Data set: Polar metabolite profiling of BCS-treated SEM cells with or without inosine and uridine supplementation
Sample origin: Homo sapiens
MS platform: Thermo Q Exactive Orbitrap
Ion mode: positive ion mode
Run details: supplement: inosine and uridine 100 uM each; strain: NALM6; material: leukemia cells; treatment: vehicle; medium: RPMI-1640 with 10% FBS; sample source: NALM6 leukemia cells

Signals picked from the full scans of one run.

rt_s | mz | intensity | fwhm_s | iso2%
578 | 335.073 | 2.1e6 | 13 | -
581 | 148.060 | 4.9e6 | 13 | -
583 | 104.107 | 1.8e6 | 33 | -
594 | 165.088 | 5.1e6 | 19 | -
594 | 148.060 | 4.4e6 | 20 | -
598 | 347.058 | 1.6e6 | 26 | -
599 | 261.071 | 1.2e6 | 17 | -
601 | 342.102 | 2.1e6 | 15 | -
602 | 136.062 | 1.4e6 | 71 | -
605 | 210.061 | 2.6e6 | 15 | 3
605 | 442.063 | 1.3e6 | 49 | -
606 | 231.011 | 5.7e6 | 52 | 2
607 | 136.062 | 3.1e6 | 5 | -
607 | 584.088 | 2.3e6 | 15 | 5
608 | 405.009 | 3.3e6 | 16 | 3
609 | 226.056 | 7.1e6 | 28 | 2
609 | 422.035 | 1.2e6 | 17 | -
612 | 737.993 | 4.3e6 | 16 | 20
613 | 291.129 | 1.6e6 | 14 | -
614 | 508.003 | 2.6e7 | 20 | 3
614 | 212.095 | 1.1e7 | 211 | -
614 | 136.062 | 3.8e6 | 20 | -
615 | 529.972 | 7.2e6 | 17 | 15
615 | 570.998 | 3.6e6 | 19 | 17
620 | 365.082 | 1.8e6 | 40 | -
622 | 382.078 | 2.9e6 | 23 | -
631 | 360.113 | 1.0e6 | 14 | -
633 | 277.103 | 1.3e6 | 12 | -
637 | 242.642 | 2.8e6 | 18 | -
647 | 156.077 | 2.4e6 | 33 | -
658 | 165.088 | 4.4e6 | 55 | -
658 | 247.056 | 1.8e6 | 16 | -
660 | 156.077 | 3.0e6 | 11 | 3
662 | 366.066 | 1.6e6 | 19 | -
664 | 262.050 | 2.0e6 | 60 | -
664 | 322.076 | 1.2e6 | 20 | -
671 | 428.083 | 2.2e6 | 20 | 8
672 | 263.087 | 1.4e6 | 14 | -
676 | 201.039 | 1.7e6 | 18 | -
682 | 364.098 | 1.1e6 | 15 | -
683 | 506.943 | 2.6e6 | 15 | 17
684 | 484.975 | 6.6e6 | 16 | 3
684 | 502.002 | 4.6e6 | 18 | 4
684 | 547.972 | 2.2e6 | 18 | 14
684 | 384.077 | 1.5e6 | 16 | -
685 | 307.077 | 1.4e6 | 14 | -
688 | 215.016 | 1.9e6 | 19 | -
704 | 361.039 | 1.4e6 | 20 | -
704 | 505.960 | 1.0e6 | 20 | 16
705 | 483.991 | 2.9e6 | 19 | 4
709 | 400.088 | 1.0e6 | 15 | -
716 | 402.087 | 1.1e6 | 15 | -
728 | 156.077 | 2.9e6 | 20 | -
736 | 156.077 | 2.9e6 | 8 | -
740 | 133.097 | 1.3e6 | 23 | -
747 | 523.998 | 2.0e6 | 21 | 4
762 | 366.066 | 1.7e6 | 18 | 3
775 | 156.077 | 3.1e6 | 20 | -
786 | 118.086 | 6.8e6 | 313 | -
787 | 246.181 | 1.3e6 | 20 | -
788 | 322.076 | 2.5e7 | 12 | 2
788 | 344.058 | 2.1e7 | 13 | 3
788 | 665.128 | 6.5e6 | 9 | 7
788 | 360.032 | 3.7e6 | 15 | -
788 | 304.066 | 2.8e6 | 12 | 2
800 | 156.077 | 2.9e6 | 31 | -
806 | 155.127 | 5.2e6 | 20 | -
806 | 137.103 | 2.7e6 | 22 | -
821 | 175.119 | 9.2e6 | 5 | -
841 | 175.119 | 7.7e7 | 30 | -
842 | 185.127 | 3.1e7 | 30 | -
842 | 184.124 | 1.2e6 | 29 | -
842 | 176.116 | 1.1e6 | 31 | -
851 | 130.159 | 1.0e6 | 10 | -
855 | 171.149 | 1.5e6 | 161 | -
868 | 156.077 | 1.9e6 | 22 | -
905 | 156.077 | 1.6e6 | 25 | -
925 | 156.077 | 1.5e6 | 10 | -
980 | 165.088 | 1.6e6 | 6 | -
1008 | 165.087 | 4.7e6 | 19 | -
1015 | 165.087 | 4.8e6 | 18 | 1
1026 | 128.953 | 1.5e6 | 21 | -
